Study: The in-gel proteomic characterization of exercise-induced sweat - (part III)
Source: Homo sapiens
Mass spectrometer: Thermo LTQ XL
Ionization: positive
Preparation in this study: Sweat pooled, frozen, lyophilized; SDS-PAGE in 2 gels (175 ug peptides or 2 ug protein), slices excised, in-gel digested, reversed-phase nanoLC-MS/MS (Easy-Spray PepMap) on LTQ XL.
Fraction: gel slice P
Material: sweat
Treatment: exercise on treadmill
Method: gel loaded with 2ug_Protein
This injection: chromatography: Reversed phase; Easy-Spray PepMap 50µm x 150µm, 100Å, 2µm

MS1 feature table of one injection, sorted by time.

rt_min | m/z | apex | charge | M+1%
22.50 | 999.003 | 2.3e4 | - | -
22.50 | 919.024 | 2.3e4 | - | -
22.50 | 1007.000 | 2.1e4 | - | -
22.50 | 921.047 | 1.9e4 | - | -
22.50 | 956.100 | 1.6e4 | - | -
22.62 | 1158.608 | 7.2e4 | - | -
22.62 | 894.019 | 6.4e4 | - | -
22.62 | 943.518 | 6.2e4 | - | -
22.62 | 1283.139 | 5.3e4 | - | -
22.62 | 370.026 | 5.3e4 | - | -
22.62 | 1305.124 | 5.2e4 | 1 | 52
22.62 | 1383.091 | 3.8e4 | - | -
22.62 | 869.057 | 3.4e4 | - | -
22.62 | 1335.083 | 3.2e4 | - | -
22.62 | 1376.152 | 3.0e4 | 1 | 65
22.62 | 1000.982 | 2.6e4 | - | -
22.62 | 408.994 | 2.5e4 | - | -
22.62 | 1359.134 | 2.4e4 | - | -
22.62 | 1331.187 | 2.3e4 | - | -
22.62 | 1005.019 | 2.3e4 | - | -
22.62 | 1337.086 | 2.2e4 | - | -
22.62 | 564.961 | 2.1e4 | - | -
22.62 | 468.993 | 2.1e4 | - | -
22.62 | 578.951 | 1.7e4 | - | -
22.62 | 427.989 | 1.6e4 | - | -
22.62 | 500.997 | 1.6e4 | - | -
22.73 | 909.028 | 7.7e4 | 1 | 32
22.73 | 494.980 | 5.8e4 | - | -
22.73 | 488.979 | 5.7e4 | - | -
22.73 | 889.022 | 5.7e4 | 1 | 57
22.73 | 425.049 | 5.7e4 | - | -
22.73 | 939.082 | 5.5e4 | - | -
22.73 | 485.981 | 5.3e4 | - | -
22.73 | 427.005 | 5.3e4 | - | -
22.73 | 457.055 | 4.7e4 | - | -
22.73 | 440.031 | 4.6e4 | - | -
22.73 | 942.051 | 3.6e4 | - | -
22.73 | 522.000 | 3.2e4 | - | -
22.73 | 933.002 | 3.0e4 | - | -
22.73 | 917.978 | 2.6e4 | - | -
22.73 | 1403.094 | 2.5e4 | - | -
22.73 | 448.014 | 2.4e4 | - | -
22.73 | 650.055 | 2.1e4 | - | -
22.73 | 629.359 | 1.6e4 | - | -
22.84 | 977.025 | 6.5e4 | - | -
22.84 | 861.134 | 4.9e4 | 1 | 49
22.84 | 995.043 | 4.3e4 | - | -
22.84 | 421.039 | 3.8e4 | - | -
22.84 | 443.063 | 2.6e4 | - | -
22.95 | 469.975 | 5.1e4 | - | -
22.95 | 509.946 | 2.8e4 | - | -
22.95 | 444.072 | 2.3e4 | - | -
23.02 | 374.242 | 7.9e4 | - | -
23.02 | 451.217 | 7.1e4 | - | -
23.02 | 1382.385 | 7.0e4 | 1 | 62
23.02 | 974.308 | 7.0e4 | - | -
23.02 | 1115.570 | 6.3e4 | 1 | 56
23.02 | 576.228 | 5.9e4 | - | -
23.02 | 381.212 | 5.3e4 | - | -
23.02 | 562.248 | 5.3e4 | - | -
23.02 | 782.256 | 4.9e4 | 2 | 115
23.02 | 568.236 | 4.9e4 | 2 | 72
23.02 | 714.339 | 4.7e4 | - | -
23.02 | 1600.573 | 4.0e4 | - | -
23.02 | 1131.406 | 3.9e4 | - | -
23.02 | 1183.338 | 3.8e4 | - | -
23.02 | 706.337 | 3.4e4 | - | -
23.02 | 973.808 | 3.3e4 | - | -
23.02 | 542.993 | 3.2e4 | - | -
23.02 | 744.342 | 3.0e4 | - | -
23.02 | 445.279 | 3.0e4 | - | -
23.02 | 415.035 | 2.8e4 | - | -
23.02 | 763.360 | 2.6e4 | - | -
23.02 | 472.981 | 2.3e4 | - | -
23.02 | 404.051 | 1.7e4 | - | -
23.08 | 404.031 | 7.4e4 | - | -
23.08 | 579.224 | 6.6e4 | - | -
23.08 | 1382.884 | 5.8e4 | - | -
23.08 | 399.186 | 5.8e4 | - | -
23.08 | 980.301 | 5.7e4 | 2 | 122
23.08 | 721.312 | 5.5e4 | - | -
23.08 | 391.196 | 5.1e4 | - | -
23.08 | 1127.484 | 5.0e4 | - | -
23.08 | 1217.465 | 4.5e4 | - | -
23.08 | 461.009 | 4.1e4 | - | -
23.08 | 468.243 | 3.5e4 | - | -
23.08 | 365.144 | 2.9e4 | - | -
23.08 | 745.347 | 2.6e4 | - | -
23.08 | 646.375 | 2.5e4 | - | -
23.15 | 503.105 | 3.8e4 | - | -
23.15 | 885.024 | 2.3e4 | - | -
23.15 | 357.066 | 2.0e4 | - | -
23.27 | 724.114 | 4.6e4 | - | -
23.27 | 702.132 | 3.9e4 | - | -
23.40 | 467.017 | 6.6e4 | - | -
23.52 | 487.003 | 4.3e4 | - | -
23.52 | 502.968 | 3.0e4 | - | -
23.52 | 371.100 | 2.9e4 | - | -
23.73 | 353.217 | 8.0e4 | - | -
23.73 | 371.227 | 5.6e4 | - | -
23.97 | 589.741 | 7.5e4 | - | -
23.97 | 351.202 | 5.3e4 | - | -
24.03 | 1197.479 | 7.3e4 | - | -
24.03 | 1177.536 | 7.2e4 | - | -
24.03 | 382.718 | 7.1e4 | - | -
24.03 | 1147.524 | 7.0e4 | - | -
24.03 | 490.248 | 7.0e4 | - | -
24.03 | 1259.477 | 4.5e4 | - | -
24.08 | 1251.486 | 8.0e4 | - | -
24.08 | 438.233 | 7.6e4 | - | -
24.08 | 792.272 | 6.8e4 | - | -
24.08 | 353.181 | 6.8e4 | - | -
24.08 | 604.221 | 6.7e4 | - | -
24.16 | 557.291 | 8.1e4 | - | -
24.16 | 596.737 | 7.7e4 | - | -
24.16 | 398.238 | 7.3e4 | - | -
24.16 | 822.397 | 6.6e4 | - | -
24.16 | 598.318 | 6.4e4 | - | -
24.16 | 599.244 | 6.3e4 | 2 | 114
24.16 | 584.744 | 6.0e4 | - | -
24.16 | 1172.593 | 5.8e4 | - | -
24.16 | 450.232 | 5.1e4 | - | -
24.23 | 581.760 | 7.3e4 | - | -
24.23 | 467.232 | 6.8e4 | - | -
24.23 | 1257.500 | 6.1e4 | - | -
24.23 | 979.488 | 5.9e4 | - | -
24.23 | 781.295 | 5.9e4 | - | -
24.23 | 665.360 | 4.3e4 | - | -
24.31 | 609.341 | 8.2e4 | - | -
24.31 | 485.256 | 8.1e4 | - | -
24.31 | 493.274 | 6.5e4 | - | -
24.31 | 442.228 | 5.0e4 | - | -
24.31 | 719.392 | 4.2e4 | - | -
24.31 | 535.321 | 4.1e4 | - | -
24.31 | 571.772 | 3.7e4 | - | -
24.40 | 384.003 | 4.9e4 | - | -
24.40 | 444.024 | 4.4e4 | - | -
24.51 | 771.434 | 7.6e4 | - | -
24.51 | 588.754 | 5.1e4 | - | -
24.51 | 746.447 | 4.6e4 | - | -
24.51 | 454.264 | 4.4e4 | - | -
24.51 | 619.254 | 4.3e4 | - | -
24.51 | 422.760 | 4.2e4 | - | -
24.62 | 835.463 | 5.7e4 | - | -
24.73 | 422.041 | 2.7e4 | - | -
24.85 | 477.007 | 7.7e4 | - | -
24.85 | 463.068 | 4.1e4 | - | -
24.85 | 558.240 | 3.0e4 | - | -
24.85 | 354.988 | 2.9e4 | - | -
24.85 | 466.997 | 2.4e4 | - | -
24.85 | 413.253 | 2.1e4 | - | -
24.97 | 362.021 | 2.4e4 | - | -
25.16 | 496.993 | 2.9e4 | - | -
25.16 | 595.735 | 2.2e4 | - | -
25.24 | 476.987 | 7.2e4 | - | -
25.24 | 455.025 | 4.2e4 | - | -
25.32 | 1083.441 | 3.5e4 | - | -
25.32 | 454.033 | 2.9e4 | - | -
25.32 | 532.273 | 2.1e4 | - | -
25.32 | 592.249 | 1.9e4 | - | -
25.32 | 445.999 | 1.6e4 | - | -
25.32 | 468.068 | 1.3e4 | - | -
25.43 | 399.720 | 5.6e4 | - | -
25.43 | 582.359 | 3.0e4 | - | -
25.43 | 481.311 | 2.7e4 | - | -
25.43 | 645.343 | 2.0e4 | - | -
25.43 | 1127.568 | 1.9e4 | - | -
25.56 | 1177.471 | 2.4e4 | - | -
25.56 | 487.025 | 9.8e3 | - | -
25.68 | 558.262 | 5.0e4 | - | -
25.68 | 588.095 | 4.5e4 | - | -
25.68 | 730.383 | 4.2e4 | - | -
25.68 | 487.593 | 3.4e4 | - | -
25.68 | 732.374 | 3.0e4 | - | -
25.68 | 430.087 | 1.6e4 | - | -
25.68 | 363.218 | 9.8e3 | - | -
25.80 | 566.113 | 3.0e4 | - | -
25.80 | 599.007 | 2.2e4 | - | -
25.80 | 626.972 | 2.0e4 | - | -
25.80 | 610.998 | 1.5e4 | - | -
25.93 | 477.034 | 1.6e4 | - | -
26.05 | 362.170 | 4.9e4 | - | -
26.16 | 434.248 | 6.9e4 | - | -
26.16 | 409.207 | 6.4e4 | - | -
26.16 | 546.291 | 5.6e4 | - | -
26.16 | 508.275 | 4.9e4 | - | -
26.16 | 411.224 | 4.7e4 | - | -
26.16 | 545.303 | 4.7e4 | - | -
26.16 | 364.233 | 4.5e4 | - | -
26.16 | 439.228 | 4.5e4 | - | -
26.16 | 584.270 | 3.8e4 | 2 | 57
26.16 | 568.269 | 3.7e4 | - | -
26.16 | 463.301 | 3.4e4 | - | -
26.16 | 510.338 | 3.3e4 | - | -
26.16 | 618.051 | 1.7e4 | - | -
26.16 | 531.348 | 1.1e4 | - | -
26.27 | 356.878 | 4.6e4 | - | -
26.27 | 602.349 | 3.1e4 | - | -
26.27 | 650.348 | 2.6e4 | - | -
26.27 | 482.260 | 2.1e4 | - | -
